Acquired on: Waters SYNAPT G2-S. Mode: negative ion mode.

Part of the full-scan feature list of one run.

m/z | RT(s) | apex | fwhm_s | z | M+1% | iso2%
785.541 | 730 | 9.0e2 | 5 | - | - | -
1036.944 | 730 | 8.7e2 | 7 | - | - | -
732.520 | 730 | 8.2e2 | 8 | - | - | -
743.545 | 730 | 7.9e2 | 10 | - | - | -
758.538 | 730 | 7.8e2 | 5 | - | - | -
678.525 | 730 | 7.6e2 | 10 | - | - | -
844.684 | 730 | 7.4e2 | 10 | - | - | -
689.474 | 730 | 6.8e2 | 20 | - | - | -
838.548 | 730 | 6.5e2 | 15 | - | - | -
800.591 | 730 | 6.3e2 | 11 | - | - | -
691.543 | 730 | 6.3e2 | 9 | 1 | 52 | -
801.527 | 730 | 6.1e2 | 17 | - | - | -
563.373 | 730 | 5.5e2 | 23 | - | - | -
813.541 | 730 | 5.4e2 | 12 | - | - | -
629.512 | 730 | 5.0e2 | 9 | 1 | 62 | -
783.522 | 730 | 4.9e2 | 12 | - | - | -
746.548 | 730 | 4.6e2 | 5 | - | - | -
711.388 | 730 | 4.4e2 | 4 | - | - | -
688.492 | 730 | 4.1e2 | 19 | - | - | -
730.535 | 730 | 4.1e2 | 12 | - | - | -
910.456 | 730 | 4.0e2 | 16 | - | - | -
852.633 | 730 | 3.7e2 | 8 | - | - | -
751.481 | 730 | 3.6e2 | 6 | - | - | -
880.661 | 730 | 3.4e2 | 7 | - | - | -
564.401 | 730 | 3.1e2 | 20 | - | - | -
705.554 | 730 | 3.0e2 | 7 | - | - | -
679.481 | 730 | 3.0e2 | 11 | - | - | -
880.618 | 730 | 2.8e2 | 14 | - | - | -
808.531 | 731 | 1.4e3 | 17 | - | - | -
794.520 | 731 | 8.7e2 | 17 | - | - | -
750.525 | 731 | 8.5e2 | 4 | - | - | -
712.607 | 731 | 8.5e2 | 11 | 1 | 51 | -
483.274 | 731 | 8.3e2 | 13 | - | - | -
860.534 | 731 | 7.6e2 | 10 | - | - | -
735.506 | 731 | 7.4e2 | 10 | - | - | -
845.428 | 731 | 7.2e2 | 10 | - | - | -
780.590 | 731 | 6.2e2 | 8 | - | - | -
551.304 | 731 | 5.9e2 | 7 | - | - | -
476.278 | 731 | 5.4e2 | 32 | - | - | -
909.549 | 731 | 5.3e2 | 29 | - | - | -
717.530 | 731 | 5.2e2 | 13 | - | - | -
804.543 | 731 | 5.1e2 | 13 | - | - | -
696.614 | 731 | 5.1e2 | 16 | - | - | -
819.509 | 731 | 5.0e2 | 15 | - | - | -
862.661 | 731 | 5.0e2 | 17 | 1 | 55 | -
769.510 | 731 | 4.8e2 | 5 | - | - | -
917.539 | 731 | 4.7e2 | 13 | - | - | -
934.588 | 731 | 4.4e2 | 20 | - | - | -
829.486 | 731 | 4.3e2 | 27 | - | - | -
840.656 | 731 | 4.3e2 | 12 | - | - | -
754.574 | 731 | 3.9e2 | 14 | - | - | -
630.476 | 731 | 3.8e2 | 23 | - | - | -
802.568 | 731 | 3.7e2 | 10 | - | - | -
823.557 | 731 | 3.5e2 | 12 | - | - | -
692.500 | 731 | 3.3e2 | 10 | - | - | -
772.588 | 731 | 3.1e2 | 12 | - | - | -
821.524 | 731 | 3.1e2 | 21 | - | - | -
848.535 | 731 | 2.8e2 | 5 | - | - | -
949.530 | 731 | 2.5e2 | 6 | - | - | -
697.407 | 731 | 2.1e2 | 8 | - | - | -
449.437 | 732 | 1.0e3 | 11 | 1 | 33 | -
772.520 | 732 | 8.5e2 | 13 | - | - | -
790.538 | 732 | 7.3e2 | 11 | - | - | -
889.623 | 732 | 6.2e2 | 18 | - | - | -
799.543 | 732 | 6.0e2 | 12 | 1 | 64 | -
807.522 | 732 | 4.7e2 | 26 | - | - | -
549.362 | 732 | 4.5e2 | 13 | - | - | -
425.236 | 732 | 4.5e2 | 4 | - | - | -
718.536 | 732 | 4.1e2 | 7 | - | - | -
700.527 | 732 | 3.9e2 | 19 | - | - | -
602.480 | 732 | 3.8e2 | 14 | - | - | -
821.552 | 732 | 3.6e2 | 40 | - | - | -
781.520 | 732 | 3.6e2 | 13 | - | - | -
776.564 | 732 | 3.4e2 | 12 | - | - | -
862.560 | 733 | 9.3e2 | 6 | - | - | -
752.562 | 733 | 7.1e2 | 15 | - | - | -
784.533 | 733 | 6.2e2 | 11 | - | - | -
590.468 | 733 | 6.0e2 | 10 | - | - | -
764.500 | 733 | 6.0e2 | 29 | - | - | -
798.544 | 733 | 5.6e2 | 18 | - | - | -
629.517 | 733 | 4.1e2 | 6 | - | - | -
664.511 | 733 | 4.1e2 | 33 | - | - | -
848.555 | 733 | 3.9e2 | 7 | - | - | -
934.456 | 733 | 3.8e2 | 36 | - | - | -
846.477 | 733 | 3.5e2 | 6 | - | - | -
802.522 | 733 | 3.1e2 | 33 | - | - | -
728.525 | 733 | 2.8e2 | 14 | - | - | -
665.438 | 733 | 2.7e2 | 19 | - | - | -
751.516 | 733 | 2.2e2 | 10 | - | - | -
789.512 | 734 | 1.4e3 | 9 | - | - | -
1094.979 | 734 | 1.1e3 | 9 | - | - | -
779.572 | 734 | 7.9e2 | 16 | - | - | -
795.559 | 734 | 6.2e2 | 12 | 1 | 76 | -
769.542 | 734 | 6.1e2 | 13 | - | - | -
780.553 | 734 | 5.6e2 | 8 | - | - | -
737.500 | 734 | 4.2e2 | 12 | - | - | -
725.499 | 734 | 3.8e2 | 14 | - | - | -
755.479 | 734 | 3.8e2 | 9 | - | - | -
931.519 | 734 | 3.3e2 | 23 | - | - | -
781.586 | 734 | 3.1e2 | 9 | - | - | -
847.443 | 735 | 1.5e3 | 17 | - | - | -
790.524 | 735 | 1.4e3 | 11 | 1 | 46 | -
824.534 | 735 | 8.8e2 | 14 | - | - | -
768.552 | 735 | 8.5e2 | 12 | - | - | -
770.531 | 735 | 6.3e2 | 7 | - | - | -
818.518 | 735 | 5.5e2 | 12 | - | - | -
493.353 | 735 | 5.2e2 | 11 | - | - | -
862.535 | 735 | 4.9e2 | 6 | - | - | -
837.556 | 735 | 4.9e2 | 7 | - | - | -
658.471 | 735 | 4.3e2 | 9 | - | - | -
806.544 | 735 | 3.4e2 | 12 | - | - | -
682.629 | 735 | 2.9e2 | 16 | - | - | -
832.487 | 736 | 1.3e3 | 9 | 1 | 65 | -
791.542 | 736 | 7.2e2 | 16 | - | - | -
763.402 | 736 | 4.9e2 | 42 | - | - | -
510.414 | 736 | 4.6e2 | 5 | - | - | -
801.569 | 736 | 4.1e2 | 10 | - | - | -
944.611 | 736 | 3.8e2 | 28 | - | - | -
986.482 | 736 | 3.5e2 | 11 | - | - | -
849.444 | 736 | 3.2e2 | 28 | - | - | -
663.483 | 737 | 1.4e3 | 7 | - | - | -
1008.915 | 737 | 9.9e2 | 8 | 1 | 33 | -
743.537 | 737 | 7.1e2 | 17 | - | - | -
858.529 | 737 | 6.6e2 | 17 | - | - | -
850.501 | 737 | 6.2e2 | 9 | 1 | 74 | -
511.307 | 737 | 4.6e2 | 20 | - | - | -
785.524 | 737 | 3.8e2 | 8 | - | - | -
777.397 | 737 | 3.6e2 | 18 | - | - | -
742.506 | 737 | 3.4e2 | 12 | - | - | -
582.473 | 737 | 3.3e2 | 9 | - | - | -
848.545 | 737 | 3.3e2 | 8 | - | - | -
783.543 | 737 | 3.0e2 | 8 | - | - | -
411.384 | 739 | 1.2e3 | 9 | - | - | -
746.562 | 739 | 4.9e2 | 18 | - | - | -
702.540 | 739 | 3.5e2 | 19 | - | - | -
863.549 | 739 | 3.0e2 | 22 | - | - | -
465.395 | 739 | 2.8e2 | 21 | - | - | -
797.523 | 739 | 2.8e2 | 5 | - | - | -
727.523 | 739 | 2.6e2 | 12 | - | - | -
793.504 | 739 | 2.1e2 | 8 | - | - | -
618.465 | 740 | 6.7e2 | 13 | - | - | -
1009.912 | 740 | 5.3e2 | 6 | - | - | -
821.543 | 740 | 5.2e2 | 8 | - | - | -
682.471 | 740 | 5.1e2 | 19 | - | - | -
770.521 | 740 | 4.0e2 | 14 | - | - | -
784.516 | 740 | 3.8e2 | 8 | - | - | -
673.472 | 740 | 3.4e2 | 15 | - | - | -
730.581 | 740 | 3.2e2 | 8 | - | - | -
889.566 | 740 | 3.0e2 | 18 | - | - | -
819.527 | 740 | 2.9e2 | 7 | - | - | -
1104.975 | 741 | 6.2e2 | 13 | 1 | 70 | -
663.462 | 741 | 5.5e2 | 11 | - | - | -
653.510 | 741 | 5.0e2 | 6 | - | - | -
553.313 | 741 | 4.7e2 | 31 | - | - | -
765.523 | 741 | 4.6e2 | 6 | - | - | -
588.429 | 741 | 3.3e2 | 39 | - | - | -
827.492 | 741 | 2.6e2 | 30 | - | - | -
807.413 | 741 | 2.5e2 | 7 | - | - | -
539.300 | 741 | 2.3e2 | 8 | - | - | -
769.485 | 741 | 2.1e2 | 10 | - | - | -
978.869 | 742 | 1.0e3 | 5 | 1 | 63 | -
765.505 | 742 | 5.8e2 | 7 | - | - | -
888.549 | 742 | 4.7e2 | 16 | - | - | -
767.513 | 742 | 4.4e2 | 10 | - | - | -
351.219 | 742 | 4.4e2 | 15 | - | - | -
701.501 | 742 | 3.4e2 | 41 | - | - | -
235.101 | 742 | 3.3e2 | 23 | - | - | -
321.211 | 742 | 2.9e2 | 10 | - | - | -
808.541 | 743 | 6.0e2 | 5 | - | - | -
683.472 | 743 | 4.3e2 | 7 | - | - | -
818.567 | 743 | 3.2e2 | 18 | - | - | -
823.553 | 743 | 3.1e2 | 10 | - | - | -
617.510 | 744 | 1.4e3 | 8 | 1 | 54 | -
802.565 | 744 | 4.8e2 | 12 | - | - | -
867.511 | 744 | 4.6e2 | 41 | - | - | -
796.541 | 744 | 4.2e2 | 17 | - | - | -
700.511 | 744 | 3.5e2 | 10 | - | - | -
910.553 | 744 | 3.2e2 | 16 | - | - | -
749.490 | 744 | 2.7e2 | 22 | - | - | -
652.447 | 744 | 2.5e2 | 9 | - | - | -
740.424 | 745 | 6.8e2 | 9 | - | - | -
678.603 | 745 | 5.4e2 | 11 | - | - | -
628.553 | 745 | 4.4e2 | 11 | - | - | -
645.542 | 745 | 3.9e2 | 9 | - | - | -
776.542 | 745 | 3.9e2 | 12 | - | - | -
783.514 | 745 | 3.9e2 | 5 | - | - | -
690.474 | 745 | 3.5e2 | 5 | - | - | -
582.545 | 745 | 3.2e2 | 10 | - | - | -
692.497 | 745 | 2.8e2 | 18 | - | - | -
531.441 | 746 | 1.4e3 | 16 | 1 | 42 | -
952.851 | 746 | 1.1e3 | 5 | 1 | 63 | -
739.423 | 746 | 8.9e2 | 10 | - | - | -
1078.956 | 746 | 7.0e2 | 7 | 1 | 56 | -
342.302 | 746 | 5.2e2 | 8 | - | - | -
718.535 | 746 | 4.9e2 | 4 | - | - | -
705.495 | 746 | 4.1e2 | 9 | - | - | -
309.318 | 746 | 3.9e2 | 6 | - | - | -
697.478 | 746 | 3.4e2 | 11 | - | - | -
816.439 | 746 | 3.2e2 | 12 | - | - | -
280.166 | 746 | 2.6e2 | 9 | - | - | -
849.550 | 746 | 2.5e2 | 11 | - | - | -
647.467 | 746 | 2.3e2 | 8 | - | - | -
863.664 | 746 | 2.1e2 | 11 | - | - | -
611.463 | 747 | 1.6e3 | 6 | 1 | 35 | -
916.577 | 747 | 7.1e2 | 22 | 1 | 69 | -
297.243 | 747 | 5.2e2 | 11 | - | - | -
848.450 | 747 | 5.2e2 | 10 | - | - | -
813.542 | 747 | 4.9e2 | 12 | - | - | -
852.483 | 747 | 2.6e2 | 11 | - | - | -
609.484 | 747 | 2.5e2 | 10 | - | - | -
839.486 | 747 | 2.1e2 | 15 | - | - | -
739.417 | 748 | 1.2e3 | 9 | - | - | -
667.525 | 748 | 7.4e2 | 8 | 1 | 29 | -
799.585 | 748 | 5.7e2 | 34 | - | - | -
785.528 | 748 | 4.1e2 | 11 | - | - | -
679.606 | 748 | 2.2e2 | 8 | - | - | -
761.501 | 749 | 6.1e2 | 21 | - | - | -
637.431 | 749 | 5.4e2 | 5 | - | - | -
766.519 | 749 | 5.2e2 | 9 | - | - | -
731.490 | 749 | 4.9e2 | 15 | - | - | -
495.343 | 749 | 4.4e2 | 8 | - | - | -
649.442 | 749 | 3.3e2 | 11 | - | - | -
914.566 | 749 | 3.3e2 | 11 | - | - | -
814.640 | 749 | 3.2e2 | 11 | - | - | -
931.521 | 749 | 3.2e2 | 13 | - | - | -
671.467 | 749 | 2.9e2 | 12 | - | - | -
580.495 | 749 | 2.9e2 | 12 | - | - | -
839.554 | 749 | 2.4e2 | 16 | - | - | -
709.405 | 749 | 2.2e2 | 6 | - | - | -
793.514 | 749 | 2.2e2 | 7 | - | - | -
311.170 | 749 | 2.1e2 | 7 | - | - | -
769.497 | 751 | 9.8e2 | 19 | - | - | -
746.511 | 751 | 9.3e2 | 10 | - | - | -
749.532 | 751 | 8.6e2 | 9 | - | - | -
741.508 | 751 | 8.4e2 | 24 | - | - | -
888.627 | 751 | 6.1e2 | 9 | - | - | -
324.254 | 751 | 6.1e2 | 14 | - | - | -
636.427 | 751 | 5.9e2 | 12 | - | - | -
572.480 | 751 | 4.5e2 | 8 | - | - | -
807.506 | 751 | 3.9e2 | 8 | - | - | -
701.479 | 751 | 3.8e2 | 26 | - | - | -
564.403 | 751 | 3.7e2 | 18 | - | - | -
492.323 | 751 | 3.5e2 | 31 | - | - | -
764.490 | 751 | 3.2e2 | 8 | - | - | -
679.480 | 751 | 3.2e2 | 22 | - | - | -
783.508 | 751 | 3.1e2 | 6 | - | - | -
267.148 | 751 | 3.0e2 | 7 | - | - | -
890.635 | 751 | 2.2e2 | 6 | - | - | -
700.492 | 752 | 5.9e2 | 22 | - | - | -
663.450 | 752 | 5.8e2 | 55 | - | - | -
862.659 | 752 | 4.7e2 | 15 | - | - | -
860.534 | 752 | 4.6e2 | 8 | - | - | -
828.493 | 752 | 3.5e2 | 32 | - | - | -
783.542 | 752 | 3.4e2 | 11 | - | - | -
550.527 | 752 | 2.8e2 | 9 | - | - | -
341.003 | 752 | 2.6e2 | 26 | - | - | -
687.497 | 752 | 2.5e2 | 10 | - | - | -
323.189 | 752 | 2.3e2 | 24 | - | - | -
668.418 | 753 | 1.5e3 | 5 | 1 | 48 | -
538.447 | 753 | 1.5e3 | 8 | 1 | 33 | -
682.623 | 753 | 8.7e2 | 19 | - | - | -
631.487 | 753 | 6.0e2 | 5 | - | - | -
536.503 | 753 | 4.6e2 | 8 | - | - | -
310.238 | 753 | 4.0e2 | 7 | - | - | -
768.553 | 753 | 3.6e2 | 33 | - | - | -
606.469 | 753 | 3.3e2 | 4 | - | - | -
279.233 | 753 | 2.7e2 | 27 | - | - | -
664.408 | 753 | 2.5e2 | 10 | - | - | -
496.352 | 753 | 2.4e2 | 18 | - | - | -
638.371 | 754 | 1.3e3 | 7 | 1 | 40 | -
604.467 | 754 | 1.0e3 | 5 | - | - | -
639.374 | 754 | 6.4e2 | 7 | - | - | -
783.555 | 754 | 5.4e2 | 13 | - | - | -
575.449 | 754 | 4.0e2 | 13 | - | - | -
614.499 | 754 | 3.7e2 | 4 | - | - | -
813.530 | 754 | 3.2e2 | 15 | - | - | -
717.470 | 754 | 3.0e2 | 24 | - | - | -
600.203 | 754 | 2.5e2 | 25 | - | - | -
135.895 | 754 | 2.3e2 | 16 | - | - | -
549.524 | 755 | 6.3e2 | 19 | - | - | -
821.529 | 755 | 4.0e2 | 7 | - | - | -
779.585 | 755 | 3.6e2 | 9 | - | - | -
491.483 | 755 | 3.3e2 | 30 | - | - | -
815.546 | 755 | 2.7e2 | 23 | - | - | -
770.532 | 756 | 4.0e2 | 9 | - | - | -
832.600 | 756 | 3.9e2 | 30 | - | - | -
829.485 | 756 | 3.1e2 | 20 | - | - | -
800.548 | 757 | 5.6e2 | 16 | - | - | -
799.545 | 757 | 4.9e2 | 23 | - | - | -
884.545 | 757 | 3.5e2 | 31 | - | - | -
794.504 | 757 | 3.0e2 | 9 | - | - | -
473.363 | 757 | 2.5e2 | 5 | - | - | -
752.544 | 758 | 1.4e3 | 8 | 1 | 49 | -
765.512 | 758 | 8.8e2 | 7 | - | - | -
662.437 | 758 | 5.7e2 | 14 | - | - | -
750.534 | 758 | 4.7e2 | 12 | - | - | -
753.559 | 758 | 4.6e2 | 15 | - | - | -
757.502 | 758 | 4.0e2 | 19 | - | - | -
673.481 | 758 | 3.9e2 | 23 | - | - | -
860.537 | 758 | 3.7e2 | 29 | - | - | -
727.522 | 758 | 2.9e2 | 8 | - | - | -
804.581 | 758 | 2.5e2 | 24 | - | - | -
656.492 | 759 | 1.2e3 | 8 | 1 | 39 | -
834.495 | 759 | 1.0e3 | 7 | - | - | -
715.572 | 759 | 9.7e2 | 11 | - | - | -
618.457 | 759 | 3.6e2 | 16 | - | - | -
690.473 | 759 | 3.6e2 | 10 | - | - | -
844.687 | 759 | 3.4e2 | 26 | 1 | 78 | -
916.586 | 759 | 3.1e2 | 9 | - | - | -
795.534 | 759 | 2.3e2 | 12 | - | - | -
431.353 | 760 | 6.3e2 | 6 | - | - | -
423.419 | 760 | 5.5e2 | 15 | 1 | 35 | -
794.558 | 760 | 4.8e2 | 14 | - | - | -
761.500 | 760 | 4.4e2 | 21 | - | - | -
744.517 | 760 | 4.4e2 | 30 | - | - | -
742.516 | 760 | 4.0e2 | 17 | - | - | -
741.499 | 760 | 4.0e2 | 11 | - | - | -
793.555 | 760 | 3.9e2 | 17 | - | - | -
671.465 | 760 | 3.9e2 | 8 | - | - | -
750.495 | 760 | 3.6e2 | 10 | - | - | -
789.498 | 760 | 2.8e2 | 20 | - | - | -
781.590 | 760 | 2.6e2 | 8 | - | - | -
196.984 | 760 | 2.5e2 | 5 | - | - | -
785.518 | 760 | 2.3e2 | 14 | - | - | -
663.479 | 761 | 1.5e3 | 34 | - | - | -
582.473 | 761 | 1.5e3 | 9 | 1 | 40 | -
491.320 | 761 | 7.8e2 | 21 | - | - | -
778.546 | 761 | 6.0e2 | 6 | - | - | -
719.590 | 761 | 5.1e2 | 18 | - | - | -
770.493 | 761 | 4.7e2 | 19 | - | - | -
519.440 | 761 | 3.9e2 | 23 | - | - | -
801.573 | 761 | 3.3e2 | 27 | - | - | -
277.148 | 761 | 3.3e2 | 16 | - | - | -
714.550 | 761 | 2.7e2 | 24 | - | - | -
282.029 | 761 | 2.5e2 | 33 | - | - | -
837.518 | 761 | 2.2e2 | 8 | - | - | -
787.531 | 763 | 1.1e3 | 39 | - | - | -
716.496 | 763 | 5.8e2 | 3 | - | - | -
797.557 | 763 | 5.6e2 | 7 | - | - | -
682.399 | 763 | 3.4e2 | 9 | - | - | -
818.508 | 763 | 3.2e2 | 16 | - | - | -
777.398 | 763 | 2.7e2 | 11 | - | - | -
917.538 | 763 | 2.4e2 | 14 | - | - | -
934.453 | 763 | 2.2e2 | 9 | - | - | -
421.404 | 764 | 5.6e2 | 9 | - | - | -
822.546 | 764 | 4.6e2 | 10 | 1 | 62 | -
809.530 | 764 | 4.5e2 | 46 | - | - | -
803.526 | 764 | 4.2e2 | 15 | - | - | -
728.630 | 764 | 3.5e2 | 19 | - | - | -
772.591 | 764 | 3.3e2 | 14 | - | - | -
784.509 | 764 | 3.2e2 | 34 | - | - | -
756.588 | 764 | 3.0e2 | 21 | - | - | -
453.394 | 764 | 2.8e2 | 6 | - | - | -
800.578 | 764 | 2.6e2 | 9 | - | - | -
480.300 | 764 | 2.6e2 | 10 | - | - | -
655.530 | 764 | 2.3e2 | 15 | - | - | -
697.482 | 764 | 2.1e2 | 12 | - | - | -
699.499 | 765 | 6.4e2 | 12 | - | - | -
476.276 | 765 | 5.9e2 | 27 | - | - | -
754.507 | 765 | 5.0e2 | 10 | - | - | -
678.486 | 765 | 5.0e2 | 10 | - | - | -
787.509 | 765 | 4.9e2 | 8 | - | - | -
801.559 | 765 | 4.0e2 | 26 | - | - | -
814.473 | 765 | 3.0e2 | 5 | - | - | -
863.554 | 765 | 2.9e2 | 23 | - | - | -
802.579 | 765 | 2.4e2 | 20 | - | - | -
676.468 | 765 | 2.3e2 | 6 | - | - | -
833.610 | 765 | 2.2e2 | 13 | - | - | -
749.504 | 766 | 5.2e2 | 14 | - | - | -
804.547 | 766 | 4.7e2 | 7 | - | - | -
839.489 | 766 | 4.2e2 | 6 | - | - | -
808.517 | 766 | 3.6e2 | 9 | - | - | -
692.544 | 766 | 3.0e2 | 14 | - | - | -
743.523 | 766 | 2.7e2 | 12 | - | - | -
539.297 | 766 | 2.6e2 | 22 | - | - | -
764.476 | 766 | 2.1e2 | 17 | - | - | -
625.479 | 767 | 9.9e2 | 8 | 1 | 45 | -
769.489 | 767 | 7.5e2 | 11 | - | - | -
750.523 | 767 | 6.6e2 | 19 | - | - | -
802.564 | 767 | 5.3e2 | 11 | - | - | -
425.400 | 767 | 3.5e2 | 10 | - | - | -
407.387 | 767 | 3.2e2 | 4 | - | - | -
947.514 | 767 | 2.9e2 | 9 | - | - | -
701.518 | 767 | 2.7e2 | 15 | - | - | -
782.599 | 767 | 2.6e2 | 12 | - | - | -
909.543 | 767 | 2.4e2 | 14 | - | - | -
828.657 | 767 | 2.2e2 | 6 | - | - | -
339.326 | 768 | 9.6e2 | 6 | - | - | -
663.464 | 768 | 6.5e2 | 9 | 1 | 49 | -
765.514 | 768 | 6.2e2 | 9 | - | - | -
794.568 | 768 | 5.4e2 | 9 | - | - | -
888.626 | 768 | 5.3e2 | 7 | - | - | -
795.564 | 768 | 4.4e2 | 9 | - | - | -
439.250 | 768 | 4.4e2 | 5 | - | - | -
590.463 | 768 | 3.7e2 | 27 | - | - | -
732.585 | 768 | 2.9e2 | 5 | - | - | -
933.527 | 768 | 2.9e2 | 7 | - | - | -
815.473 | 768 | 2.8e2 | 10 | - | - | -
564.405 | 768 | 2.8e2 | 14 | - | - | -
775.497 | 768 | 2.8e2 | 8 | - | - | -
